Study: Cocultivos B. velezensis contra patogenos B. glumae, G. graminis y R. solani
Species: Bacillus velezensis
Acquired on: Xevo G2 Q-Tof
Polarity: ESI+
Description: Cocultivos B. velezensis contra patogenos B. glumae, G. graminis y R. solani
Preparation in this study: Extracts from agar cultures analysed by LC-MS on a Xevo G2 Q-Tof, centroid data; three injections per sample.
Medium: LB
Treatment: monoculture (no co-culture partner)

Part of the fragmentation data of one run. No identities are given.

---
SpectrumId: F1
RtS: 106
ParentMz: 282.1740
mz: [91.057,92.051,103.057,106.068,120.088,121.091,132.078,134.099,135.104,137.039,140.048,153.069,169.054,179.082,180.922,188.116,198.934,216.946,235.095,237.102,265.096,266.104]
rel_int: [21.7,15.5,20.6,19.2,27.2,27.0,42.5,23.6,23.3,23.6,27.5,13.4,38.1,14.6,16.4,19.4,100.0,13.6,54.1,14.8,23.3,14.8]

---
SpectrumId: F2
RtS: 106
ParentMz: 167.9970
mz: [77.040,90.036,91.057,92.052,107.003,108.006,109.014,110.024,116.053,124.023,127.054,128.066,134.007,134.061,135.018,136.019,136.031,137.020,138.024,141.072,150.045,167.999]
rel_int: [15.2,9.3,4.2,4.5,8.6,14.2,39.0,4.2,9.2,10.0,4.8,14.3,12.4,4.7,100.0,13.9,21.1,5.7,4.2,4.6,4.9,8.3]

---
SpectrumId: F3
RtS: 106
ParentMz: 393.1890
mz: [77.041,79.057,91.058,95.064,97.079,103.057,104.060,105.074,107.052,109.079,110.086,131.052,153.068,154.077,155.084,199.126,229.919,245.134,246.138,302.134,347.178,393.186]
rel_int: [8.7,10.6,3.6,3.8,43.0,62.2,3.6,3.6,16.0,12.1,9.3,13.9,11.2,3.7,5.7,8.7,13.8,100.0,20.8,5.2,4.0,65.1]

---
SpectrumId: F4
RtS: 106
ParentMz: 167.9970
mz: [67.044,77.041,81.989,90.036,91.052,92.055,96.966,108.008,109.011,111.011,124.028,127.056,128.056,134.005,135.017,136.024,139.060,141.075,152.066,153.072,154.071,167.998]
rel_int: [7.7,11.2,11.3,24.7,7.6,18.4,19.3,31.8,37.0,11.0,23.4,9.3,7.9,9.0,100.0,33.8,9.4,19.5,12.0,15.7,8.2,7.6]

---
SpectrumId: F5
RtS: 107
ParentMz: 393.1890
mz: [77.041,79.057,91.057,93.070,97.079,103.057,104.059,105.073,107.052,109.079,110.085,131.054,153.070,155.082,168.088,180.080,199.125,229.920,245.132,246.135,302.139,393.187]
rel_int: [4.9,18.4,6.0,3.0,39.1,69.4,6.7,3.7,17.8,15.8,7.1,8.8,14.4,4.0,2.7,3.0,8.7,11.7,100.0,11.4,2.7,72.0]

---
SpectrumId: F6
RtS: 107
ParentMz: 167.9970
mz: [65.039,77.040,80.052,90.037,91.037,92.048,96.961,108.006,109.014,115.061,124.020,124.028,124.033,124.081,128.071,135.018,135.116,136.026,137.011,137.024,140.061,167.997]
rel_int: [22.1,7.5,7.0,9.8,8.9,10.7,7.6,14.1,31.8,28.7,11.1,6.8,7.8,7.3,5.1,100.0,6.1,47.7,9.4,6.2,11.5,16.4]

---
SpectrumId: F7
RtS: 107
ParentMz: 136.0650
mz: [65.014,65.022,65.040,67.025,67.033,69.004,77.044,82.042,89.035,92.027,93.021,93.033,94.033,94.045,94.069,95.074,107.054,109.053,119.039,120.036,121.044,136.066]
rel_int: [1.3,1.5,1.3,1.3,1.3,1.8,1.8,4.2,6.9,47.2,1.3,5.9,4.3,7.8,1.8,1.4,1.5,2.5,100.0,5.0,1.8,13.8]

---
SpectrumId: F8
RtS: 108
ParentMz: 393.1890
mz: [77.042,79.057,91.058,97.079,103.058,104.063,107.053,109.082,110.087,131.053,147.047,153.071,154.073,171.938,199.128,229.920,243.120,245.133,246.135,258.141,347.181,393.189]
rel_int: [8.9,18.7,6.1,59.9,80.6,5.4,21.6,10.6,5.0,10.2,6.1,20.3,6.3,5.9,8.3,17.6,4.6,100.0,10.7,6.7,4.5,83.5]

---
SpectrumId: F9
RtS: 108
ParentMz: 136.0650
mz: [65.016,77.014,80.051,80.981,82.044,89.045,91.058,92.027,92.052,93.031,93.050,94.038,94.067,95.050,96.074,98.987,103.060,109.056,113.041,119.040,120.036,136.066]
rel_int: [3.7,2.3,2.4,3.5,1.9,2.2,1.9,44.0,2.3,4.6,2.5,12.7,5.1,2.1,1.8,3.5,1.9,4.6,1.8,100.0,4.5,31.7]

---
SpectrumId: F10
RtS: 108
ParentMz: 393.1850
mz: [79.057,91.058,97.080,103.058,104.062,105.073,107.053,109.078,110.085,125.078,131.052,148.054,149.053,153.070,168.085,196.084,199.128,229.920,245.134,246.141,302.128,393.189]
rel_int: [15.3,7.9,55.9,69.9,5.1,4.7,29.7,10.6,16.3,6.0,17.3,4.9,7.2,13.0,4.1,4.1,7.1,9.3,100.0,9.2,8.7,64.5]

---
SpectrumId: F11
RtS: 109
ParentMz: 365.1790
mz: [91.057,167.083,182.107,197.112,207.100,208.106,209.112,220.112,221.112,222.119,223.125,235.131,247.134,248.134,249.143,250.147,251.129,273.139,274.141,276.121,290.136,290.169]
rel_int: [5.7,7.4,5.2,9.7,5.8,6.8,17.4,9.5,100.0,57.3,19.7,6.3,6.1,5.3,35.4,7.8,6.6,5.9,5.4,18.7,4.9,9.7]

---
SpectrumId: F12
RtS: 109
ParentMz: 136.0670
mz: [68.026,77.045,79.057,87.022,89.044,91.060,91.067,92.027,92.048,93.033,94.043,94.071,96.080,108.059,109.052,110.046,119.038,120.042,124.076,136.065]
rel_int: [1.4,1.7,1.6,1.5,1.5,3.6,1.4,48.0,1.5,1.8,6.1,1.9,3.3,1.5,5.1,1.9,100.0,4.4,1.9,15.9]

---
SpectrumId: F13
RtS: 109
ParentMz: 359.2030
mz: [77.041,79.058,93.075,97.079,98.084,103.058,104.059,107.052,109.081,136.074,153.069,153.119,165.144,168.092,197.112,198.117,211.148,212.151,245.134,246.138,313.199,359.204]
rel_int: [10.3,15.1,3.7,48.4,3.8,51.2,3.2,17.5,14.5,4.0,9.4,6.8,5.7,4.0,5.6,3.2,100.0,6.0,21.8,3.7,7.0,77.6]

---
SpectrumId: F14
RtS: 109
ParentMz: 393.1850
mz: [77.042,79.057,97.078,103.056,105.072,107.051,109.079,110.085,111.096,131.054,148.057,153.072,183.082,199.129,200.128,202.898,210.103,244.120,245.133,246.138,256.117,393.187]
rel_int: [10.0,5.9,37.6,58.6,9.0,21.9,21.2,6.0,3.6,8.3,3.5,6.5,4.1,14.1,4.0,3.4,3.5,3.7,100.0,16.1,4.5,61.6]

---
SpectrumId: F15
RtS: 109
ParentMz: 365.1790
mz: [91.057,105.073,129.073,141.074,143.089,167.087,193.093,197.113,208.112,209.111,220.116,221.112,222.119,223.126,235.126,247.126,249.144,250.146,276.119,290.131,290.174,350.157]
rel_int: [6.1,4.5,5.4,4.6,3.9,4.2,4.6,5.7,5.9,17.1,4.6,100.0,52.2,15.1,4.7,5.9,39.3,6.9,12.0,6.2,4.8,5.1]

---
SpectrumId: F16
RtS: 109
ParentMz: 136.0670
mz: [65.018,67.032,67.038,77.043,80.054,80.971,80.981,90.049,91.057,92.028,92.055,93.036,94.045,94.073,98.985,107.052,109.052,117.060,119.038,120.038,123.092,136.066]
rel_int: [3.4,3.2,2.0,3.4,1.5,1.7,1.5,1.5,7.3,39.6,1.9,1.6,11.3,2.3,6.2,2.2,4.7,2.3,100.0,12.9,1.6,21.1]

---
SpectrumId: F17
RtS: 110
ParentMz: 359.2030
mz: [103.053,109.079,122.064,131.053,133.053,147.052,153.070,154.075,165.143,167.085,168.095,197.115,199.122,209.131,211.147,212.149,223.143,245.129,246.133,271.145,313.198,359.200]
rel_int: [13.8,9.1,2.3,3.8,2.5,4.2,10.7,4.5,4.5,4.4,2.4,4.0,5.9,3.1,100.0,4.4,2.2,39.1,8.6,4.3,3.3,93.6]

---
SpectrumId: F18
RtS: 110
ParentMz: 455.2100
mz: [105.038,105.076,106.040,107.052,108.080,109.078,141.111,167.068,195.086,210.124,296.140,309.147,309.166,311.127,312.125,313.132,324.137,339.150,342.147,357.183,366.124,455.210]
rel_int: [100.0,27.0,12.3,11.2,9.6,10.4,22.3,12.9,10.0,20.7,24.3,10.8,12.7,41.4,21.9,26.1,32.1,11.7,11.2,11.5,14.9,19.4]

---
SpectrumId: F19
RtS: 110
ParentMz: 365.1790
mz: [91.058,105.076,117.074,131.087,155.090,165.071,197.108,208.108,209.114,220.121,221.112,222.118,223.124,235.125,247.127,249.142,250.119,250.146,261.145,273.141,276.120,290.172]
rel_int: [10.9,14.3,9.9,17.2,9.8,9.6,9.3,8.2,22.5,7.4,100.0,68.6,16.0,15.6,8.0,40.6,11.7,11.0,8.7,8.8,26.5,8.2]

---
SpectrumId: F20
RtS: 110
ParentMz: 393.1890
mz: [93.072,95.065,97.079,103.056,104.060,105.073,107.052,109.079,110.088,131.053,133.038,153.070,155.077,167.082,182.083,199.121,244.122,245.134,246.138,259.146,275.144,393.190]
rel_int: [8.1,5.9,49.7,80.6,10.3,13.2,31.9,11.6,13.0,25.0,6.0,16.9,7.1,10.0,9.1,16.8,8.8,100.0,20.4,8.0,6.8,87.7]

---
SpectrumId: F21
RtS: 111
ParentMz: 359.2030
mz: [77.044,79.058,95.063,97.080,98.081,103.057,105.075,107.054,109.079,110.086,115.056,123.097,153.069,154.073,165.146,199.123,211.149,212.151,245.132,257.135,263.121,359.201]
rel_int: [10.2,13.9,5.7,62.2,4.9,33.8,5.1,23.8,12.7,5.1,5.2,8.2,15.7,9.3,5.3,7.3,100.0,15.2,18.2,6.6,4.0,82.0]

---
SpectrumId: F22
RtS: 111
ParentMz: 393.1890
mz: [77.046,79.060,97.078,103.058,104.061,107.053,109.080,129.073,131.050,149.069,153.073,154.075,158.069,168.080,171.107,199.133,221.127,244.127,245.134,246.134,259.149,393.186]
rel_int: [5.2,11.7,53.7,100.0,5.9,34.5,18.5,9.6,17.9,9.8,11.1,10.2,7.3,9.9,8.6,11.7,6.9,6.4,72.7,11.1,8.2,61.8]

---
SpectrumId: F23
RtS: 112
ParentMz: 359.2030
mz: [79.057,91.055,95.063,97.079,103.059,104.062,107.052,109.077,110.083,119.047,121.069,131.053,136.066,153.066,154.075,165.144,177.143,194.075,211.148,212.154,245.131,359.203]
rel_int: [10.9,4.3,6.9,46.0,54.3,6.8,14.9,30.2,7.2,4.9,4.2,12.4,5.5,6.6,4.6,6.0,4.7,5.9,100.0,18.8,19.8,86.9]

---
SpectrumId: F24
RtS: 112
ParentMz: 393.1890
mz: [77.041,79.058,97.080,103.057,104.063,105.074,107.052,109.082,110.084,121.069,125.075,131.051,153.070,161.129,199.125,245.133,246.139,258.145,260.148,302.137,322.191,393.186]
rel_int: [10.0,28.5,48.2,100.0,8.1,10.7,34.9,11.7,15.8,7.3,9.6,11.5,9.8,8.1,10.0,98.9,13.0,7.3,9.8,7.6,7.2,86.3]

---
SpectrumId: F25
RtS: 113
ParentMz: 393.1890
mz: [79.058,95.060,97.080,103.056,105.073,107.052,109.080,120.088,122.070,126.078,131.045,131.053,141.031,148.058,153.067,154.074,198.130,199.125,245.133,246.128,246.141,393.185]
rel_int: [15.5,8.6,34.7,60.2,7.3,28.5,6.1,12.8,8.4,8.0,19.3,7.8,4.9,5.1,13.4,5.9,21.9,36.3,100.0,5.2,18.4,74.7]

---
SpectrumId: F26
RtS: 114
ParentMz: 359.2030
mz: [79.058,88.079,91.057,95.067,97.078,103.057,104.060,105.073,107.052,109.080,120.079,121.077,123.096,130.064,144.090,154.078,199.132,211.150,212.146,245.139,268.145,359.203]
rel_int: [7.0,4.9,5.2,5.9,46.8,57.9,5.3,6.1,5.8,18.2,7.7,5.0,6.3,4.6,4.5,4.9,5.1,100.0,15.2,6.9,4.6,72.9]

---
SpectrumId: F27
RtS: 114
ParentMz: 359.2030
mz: [79.054,79.061,97.078,103.057,104.066,107.053,109.081,123.094,131.047,131.055,153.068,154.079,155.083,194.072,197.090,199.125,211.149,212.149,245.130,268.150,313.193,359.201]
rel_int: [25.7,7.6,91.7,57.4,8.7,27.8,15.0,28.2,11.4,12.0,11.4,8.0,7.4,10.4,9.2,11.0,100.0,21.9,15.9,6.9,8.5,84.1]

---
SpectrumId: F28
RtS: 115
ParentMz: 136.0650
mz: [65.014,67.031,80.975,83.054,91.053,92.028,94.044,97.009,97.085,107.041,119.037,120.040,121.141,136.068]
rel_int: [4.5,2.2,2.6,2.7,2.4,45.4,6.6,4.4,2.1,2.1,100.0,2.4,4.7,17.9]

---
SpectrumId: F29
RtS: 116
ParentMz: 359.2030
mz: [79.058,80.059,97.078,98.083,103.056,107.051,109.081,111.061,123.096,125.022,131.052,135.077,136.067,147.048,154.088,170.064,199.126,211.151,212.150,223.143,245.131,359.203]
rel_int: [6.3,5.7,100.0,18.9,54.3,38.7,31.4,6.9,26.9,11.0,20.0,11.4,18.5,6.4,10.4,10.7,12.0,93.6,22.5,10.6,33.6,94.7]

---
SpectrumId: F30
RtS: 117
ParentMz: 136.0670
mz: [65.017,66.009,77.013,82.073,87.024,89.903,91.057,92.027,92.064,93.040,94.040,107.055,109.059,110.063,119.038,119.950,120.043,121.048,136.068]
rel_int: [6.3,2.7,7.0,2.7,2.7,3.3,4.7,71.2,2.8,4.1,3.3,2.8,5.7,3.1,100.0,3.8,2.8,2.7,4.3]

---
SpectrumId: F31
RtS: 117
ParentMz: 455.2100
mz: [107.048,119.040,121.069,128.027,135.046,136.062,143.097,147.052,161.101,166.961,171.035,181.176,193.102,196.113,207.095,209.114,219.100,238.107,249.092,263.155,335.176,397.072]
rel_int: [8.7,13.5,14.0,9.5,77.7,13.5,6.0,7.9,100.0,13.5,6.0,16.5,8.1,10.0,6.6,6.0,8.2,7.4,7.9,9.2,16.1,11.9]

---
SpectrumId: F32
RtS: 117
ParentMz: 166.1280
mz: [77.043,79.053,80.051,80.064,81.057,93.060,94.067,95.078,96.085,108.083,109.094,117.056,121.079,122.085,122.100,123.106,127.057,132.084,134.064,140.058,153.054,164.058]
rel_int: [11.3,9.3,37.6,9.1,11.9,10.6,100.0,27.6,19.6,64.1,6.9,7.0,8.1,24.1,35.9,17.8,11.3,14.4,9.4,11.9,11.3,9.3]

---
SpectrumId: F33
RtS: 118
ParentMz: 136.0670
mz: [65.016,67.037,77.010,77.017,80.052,80.969,89.041,91.021,91.058,92.027,93.026,94.043,96.056,98.991,106.074,106.953,110.058,119.037,120.037,120.054,136.066]
rel_int: [5.3,3.1,7.7,3.1,2.8,4.8,2.8,3.0,2.9,75.7,7.5,10.0,3.8,3.8,3.2,3.4,2.6,100.0,2.7,2.9,25.3]

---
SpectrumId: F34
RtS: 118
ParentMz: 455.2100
mz: [92.024,129.080,135.050,136.069,146.077,146.100,154.071,161.100,162.081,173.034,194.052,218.108,220.154,222.112,237.104,244.027,258.029,298.119,300.060,309.164,339.155,352.230]
rel_int: [12.7,11.8,75.4,27.2,11.0,13.9,6.9,100.0,8.3,18.3,7.1,6.9,8.3,13.3,15.2,11.2,9.8,10.0,8.9,20.8,7.1,13.3]

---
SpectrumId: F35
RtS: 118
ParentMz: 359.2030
mz: [77.037,79.059,91.060,97.078,103.059,105.071,107.042,107.052,109.080,123.095,131.056,136.070,153.067,194.081,196.077,211.098,211.148,212.148,245.126,257.131,315.199,359.201]
rel_int: [19.1,13.4,11.5,79.2,40.0,8.7,7.8,15.7,14.1,10.0,8.1,12.5,13.6,8.3,11.8,9.0,80.0,10.5,34.0,7.7,9.1,100.0]

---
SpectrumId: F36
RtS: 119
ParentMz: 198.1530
mz: [69.038,78.989,91.058,115.053,119.037,120.946,128.058,130.068,138.956,143.084,149.116,152.062,154.067,155.065,157.085,158.085,170.103,171.097,178.067,183.106,183.121,184.068]
rel_int: [21.5,17.0,17.8,18.5,21.5,18.5,32.2,19.3,100.0,31.9,23.0,21.5,30.4,20.7,17.8,53.3,17.8,25.9,31.1,19.3,43.7,49.6]

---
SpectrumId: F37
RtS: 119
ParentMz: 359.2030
mz: [79.059,93.075,97.080,103.056,107.054,109.080,110.086,130.067,131.052,153.071,154.073,160.115,165.141,181.198,185.103,210.117,211.146,211.170,225.128,245.134,268.149,359.204]
rel_int: [19.7,11.0,57.3,44.3,14.2,26.6,7.7,9.3,14.8,20.3,7.8,10.9,9.8,7.6,8.4,12.5,85.5,13.0,10.0,51.8,9.5,100.0]

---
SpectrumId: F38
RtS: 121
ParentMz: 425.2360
mz: [97.074,105.074,108.077,110.087,115.059,117.076,119.084,136.068,145.091,146.986,153.100,154.111,155.096,169.101,189.992,203.119,207.146,209.125,213.087,231.113,309.282,324.846]
rel_int: [8.9,10.6,8.2,100.0,8.3,13.3,6.6,8.3,7.8,11.5,34.2,17.1,9.8,6.9,8.0,10.8,7.6,9.2,8.7,7.3,14.5,9.9]

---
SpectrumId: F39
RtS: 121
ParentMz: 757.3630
mz: [164.100,173.056,173.099,441.204,502.666,625.613,667.290,668.297,757.366]
rel_int: [0.6,1.1,0.6,0.8,0.8,0.6,0.9,0.7,100.0]

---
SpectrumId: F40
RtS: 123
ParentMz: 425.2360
mz: [91.060,108.082,110.087,116.060,119.077,123.074,123.102,130.070,136.065,142.077,148.124,154.119,168.092,178.084,179.095,207.142,219.169,224.145,235.145,259.101,263.166,425.241]
rel_int: [6.2,14.1,13.4,5.5,5.3,6.7,6.5,6.2,100.0,5.7,6.5,9.1,7.7,8.1,6.7,7.7,8.8,9.1,21.8,15.0,7.7,24.4]

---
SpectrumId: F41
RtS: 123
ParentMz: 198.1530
mz: [70.061,89.947,91.053,100.074,100.082,107.068,107.127,117.938,118.072,120.950,127.058,132.086,138.954,139.952,140.948,141.046,156.963,158.092,160.015,163.037,166.079,167.079]
rel_int: [5.7,5.7,5.2,5.0,4.8,6.3,5.0,7.4,6.5,5.0,5.7,5.2,100.0,22.1,6.3,5.5,25.1,9.6,7.2,5.2,5.0,5.0]

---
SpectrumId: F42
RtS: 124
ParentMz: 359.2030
mz: [97.079,103.057,107.052,109.078,123.094,124.103,130.067,131.054,154.058,170.142,192.103,193.093,197.096,197.128,199.124,211.146,212.151,214.095,223.157,245.134,246.044,268.142]
rel_int: [100.0,56.0,18.2,29.0,18.2,17.2,13.0,30.0,12.0,18.5,10.2,15.2,10.0,9.8,15.3,89.8,18.3,13.3,12.0,23.6,9.3,19.2]

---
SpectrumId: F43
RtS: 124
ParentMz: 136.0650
mz: [65.017,67.033,77.018,77.040,80.975,87.029,92.025,94.036,94.046,97.086,107.056,108.085,118.900,119.038,119.074,120.040,120.073,136.066]
rel_int: [4.3,22.3,5.2,3.8,3.7,3.8,73.6,3.5,3.7,3.8,3.8,5.7,12.7,100.0,4.0,7.3,7.0,25.9]

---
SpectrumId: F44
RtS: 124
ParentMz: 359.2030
mz: [79.060,93.078,97.079,98.087,103.057,107.052,109.075,110.088,123.094,124.098,146.056,147.095,148.070,153.064,159.115,162.124,174.138,199.129,211.133,211.148,245.135,249.190]
rel_int: [12.3,10.7,98.1,13.2,61.9,24.5,22.2,16.5,31.3,11.0,11.2,18.5,10.3,32.3,11.0,10.3,15.6,14.6,24.7,100.0,32.0,13.3]

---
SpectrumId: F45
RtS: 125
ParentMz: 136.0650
mz: [65.015,67.058,68.035,77.014,77.045,80.982,82.047,92.027,93.021,93.062,94.040,97.046,104.069,105.056,109.088,110.100,119.038,119.091,120.032,120.042,136.063]
rel_int: [2.6,2.6,4.2,3.0,5.6,5.3,3.1,47.7,3.2,2.9,2.6,3.2,2.6,3.0,2.7,6.9,100.0,4.5,5.6,7.0,16.9]

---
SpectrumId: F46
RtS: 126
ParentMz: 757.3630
mz: [135.082,206.126,209.116,209.231,246.117,247.194,250.027,251.138,269.173,300.160,331.084,332.709,348.070,358.113,413.137,446.308,550.267,581.297,609.276,711.349,742.377,757.356]
rel_int: [5.6,2.3,10.2,3.4,2.4,2.8,2.4,2.4,5.1,2.6,3.1,2.2,2.4,2.5,2.5,2.2,2.3,6.4,3.7,2.9,2.5,100.0]

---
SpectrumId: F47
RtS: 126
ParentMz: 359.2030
mz: [91.056,94.069,97.079,98.066,102.057,103.057,107.052,108.078,109.079,120.076,121.088,123.095,124.100,131.051,153.068,158.088,165.148,211.148,212.151,245.128,268.136,359.198]
rel_int: [15.6,10.1,60.8,12.1,15.4,72.1,20.8,10.1,31.3,33.7,14.4,30.4,18.5,33.9,45.0,12.1,9.9,100.0,13.1,38.1,19.9,63.5]

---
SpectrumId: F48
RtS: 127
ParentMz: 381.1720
mz: [131.093,165.071,165.095,174.095,195.095,207.095,208.107,209.111,218.112,223.123,233.132,235.127,236.130,237.142,237.167,250.152,252.127,260.120,264.158,281.154,351.213,365.182]
rel_int: [23.5,21.4,21.2,18.4,16.4,22.6,27.7,17.5,18.0,17.1,16.8,63.4,100.0,17.8,19.0,18.0,20.3,16.6,40.3,19.4,28.3,22.1]

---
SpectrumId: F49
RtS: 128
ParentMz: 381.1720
mz: [128.066,154.068,178.155,180.088,194.096,207.098,220.101,221.109,222.114,223.131,224.132,235.127,236.132,237.139,247.220,248.128,251.149,263.158,264.162,265.162,291.120,301.160]
rel_int: [16.8,13.2,18.1,19.1,19.4,23.5,58.9,27.2,38.4,50.8,16.2,100.0,82.1,30.6,33.8,13.2,14.7,24.7,57.6,13.6,18.9,15.7]

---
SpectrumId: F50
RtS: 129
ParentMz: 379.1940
mz: [194.097,207.098,219.097,220.106,221.112,222.117,223.127,233.108,234.125,235.128,236.135,237.139,249.141,250.141,262.148,263.159,264.163,290.135,291.134,304.149,306.159,364.174]
rel_int: [5.2,5.9,4.5,13.3,9.6,9.4,10.8,5.6,15.6,100.0,26.4,6.8,8.3,4.3,5.4,50.7,10.7,21.3,4.7,11.0,4.5,4.7]

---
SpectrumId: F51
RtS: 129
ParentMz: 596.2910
mz: [91.055,95.051,108.096,112.030,112.038,129.072,141.020,148.109,172.121,180.090,182.114,212.059,213.063,213.090,217.120,241.096,324.893,363.198,407.225,408.209,408.231,409.231]
rel_int: [1.9,1.8,4.1,2.4,1.7,2.0,3.2,2.1,2.2,1.9,5.2,39.9,6.0,2.2,4.2,2.9,1.8,8.9,100.0,3.9,11.2,2.9]

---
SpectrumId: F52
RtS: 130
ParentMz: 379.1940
mz: [194.102,207.099,219.095,220.105,221.110,222.123,223.127,233.109,234.124,235.128,236.133,237.141,249.145,261.143,263.159,264.162,290.133,291.139,304.148,305.156,364.176,379.196]
rel_int: [5.2,6.5,6.4,13.5,9.9,5.7,12.5,5.6,9.8,100.0,34.0,11.0,6.9,5.2,54.9,7.3,32.1,5.6,10.7,9.3,5.5,5.1]

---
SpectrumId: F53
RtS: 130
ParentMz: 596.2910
mz: [95.053,95.089,119.094,127.054,135.049,141.023,143.086,157.101,180.108,181.094,186.105,212.058,213.097,224.108,290.932,310.139,363.199,389.217,407.225,408.227,409.220,428.302]
rel_int: [1.9,2.0,2.0,2.6,2.4,2.6,3.0,2.1,4.1,4.7,3.7,62.8,5.0,5.4,2.2,2.2,6.1,2.4,100.0,29.4,3.6,2.1]

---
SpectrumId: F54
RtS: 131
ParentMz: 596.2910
mz: [91.057,112.039,119.091,121.062,123.009,133.069,136.115,145.106,164.109,180.098,208.117,212.058,217.126,225.130,251.130,299.198,363.191,363.244,364.204,389.224,407.224,408.230]
rel_int: [2.5,2.4,3.6,2.3,3.1,2.2,2.7,3.1,3.4,5.1,2.6,32.6,5.9,2.6,2.6,2.3,10.8,2.6,4.7,3.5,100.0,16.8]

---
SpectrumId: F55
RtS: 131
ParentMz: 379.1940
mz: [194.097,219.095,220.105,221.109,222.120,223.128,233.111,234.124,235.128,236.134,237.141,249.141,262.147,263.159,264.162,290.133,291.142,300.151,304.150,305.152,306.161,364.173]
rel_int: [3.9,8.2,13.1,3.8,6.0,13.9,5.1,13.5,100.0,27.9,9.7,9.7,8.4,56.5,9.5,30.5,6.7,3.8,7.1,4.7,5.8,7.6]

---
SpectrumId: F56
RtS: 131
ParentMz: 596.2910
mz: [93.071,117.072,129.072,135.044,136.111,143.092,155.096,161.100,169.110,179.084,212.057,212.088,212.136,213.071,213.091,217.129,301.214,363.208,364.206,407.226,408.222,408.242]
rel_int: [4.8,5.4,5.8,4.9,8.2,4.4,7.3,8.0,5.5,5.9,53.5,5.3,5.2,4.6,4.6,4.5,5.3,5.7,10.7,100.0,18.7,6.5]

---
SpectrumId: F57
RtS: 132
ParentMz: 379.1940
mz: [193.088,194.099,207.096,219.100,220.104,221.113,223.129,233.109,234.125,235.128,236.133,237.145,249.146,251.157,261.140,262.143,263.158,264.159,290.134,291.134,304.147,364.175]
rel_int: [9.8,6.5,9.6,7.3,13.1,9.6,9.1,9.5,15.0,100.0,38.0,13.9,7.1,8.9,7.3,6.2,62.1,12.1,29.6,5.5,8.7,8.6]

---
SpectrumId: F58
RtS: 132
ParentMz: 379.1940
mz: [207.100,219.096,220.104,221.102,223.127,233.108,234.133,235.129,236.132,237.141,249.145,251.162,261.140,263.159,264.163,288.149,290.128,291.137,304.148,305.158,306.159,364.179]
rel_int: [9.1,11.0,13.2,7.8,26.5,8.4,9.1,100.0,57.3,9.7,16.4,5.8,5.9,59.1,17.8,6.0,34.1,6.4,17.0,7.2,6.3,8.6]

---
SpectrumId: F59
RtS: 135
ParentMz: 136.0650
mz: [51.023,62.967,65.015,67.034,91.879,92.030,94.042,103.062,107.049,115.052,116.057,119.037,120.042,136.062]
rel_int: [2.6,2.1,2.3,5.4,2.4,26.5,4.4,2.4,2.4,3.4,3.7,100.0,2.5,15.6]

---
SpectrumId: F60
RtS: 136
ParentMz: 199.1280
mz: [80.053,81.061,91.057,107.064,108.071,115.057,117.069,121.079,127.058,128.064,129.072,131.087,143.075,144.081,167.078,168.087,182.095,183.096,184.103,185.103,197.111,199.126]
rel_int: [22.9,8.7,77.8,23.7,7.5,52.1,16.2,67.4,19.1,100.0,52.1,8.0,28.4,13.5,14.7,7.3,17.6,90.2,28.4,8.0,14.9,55.4]

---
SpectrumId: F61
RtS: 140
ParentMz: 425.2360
mz: [128.154,133.104,149.064,157.057,163.041,163.086,177.094,203.113,213.085,217.125,245.120,246.133,257.122,259.097,259.136,260.100,300.156,313.186,363.235,407.221,408.230,425.232]
rel_int: [1.6,2.6,7.5,1.7,3.4,3.2,1.5,2.3,1.7,2.6,4.3,4.4,2.7,36.3,5.1,9.3,5.5,2.0,1.8,15.0,2.4,100.0]

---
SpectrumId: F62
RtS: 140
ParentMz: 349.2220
mz: [91.057,115.058,117.072,128.066,129.073,131.088,141.076,143.092,153.075,154.078,155.087,162.063,165.073,166.083,167.086,178.078,179.092,180.098,181.107,194.114,209.139,220.131]
rel_int: [34.0,25.0,31.9,53.2,62.0,21.5,54.9,32.7,33.1,25.6,47.5,19.8,43.8,34.3,100.0,16.9,36.5,33.9,36.1,23.7,41.1,25.6]

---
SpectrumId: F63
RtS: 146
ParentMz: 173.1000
mz: [65.042,77.041,89.041,91.058,102.052,105.072,106.074,107.048,115.058,116.060,117.067,127.051,127.059,128.065,129.075,139.057,141.073,142.068,144.054,145.070,146.069,158.081]
rel_int: [6.3,3.7,18.6,68.7,4.0,17.7,5.8,3.4,100.0,6.9,4.3,5.0,7.9,34.4,8.4,6.3,5.7,6.9,6.6,7.2,9.2,9.8]
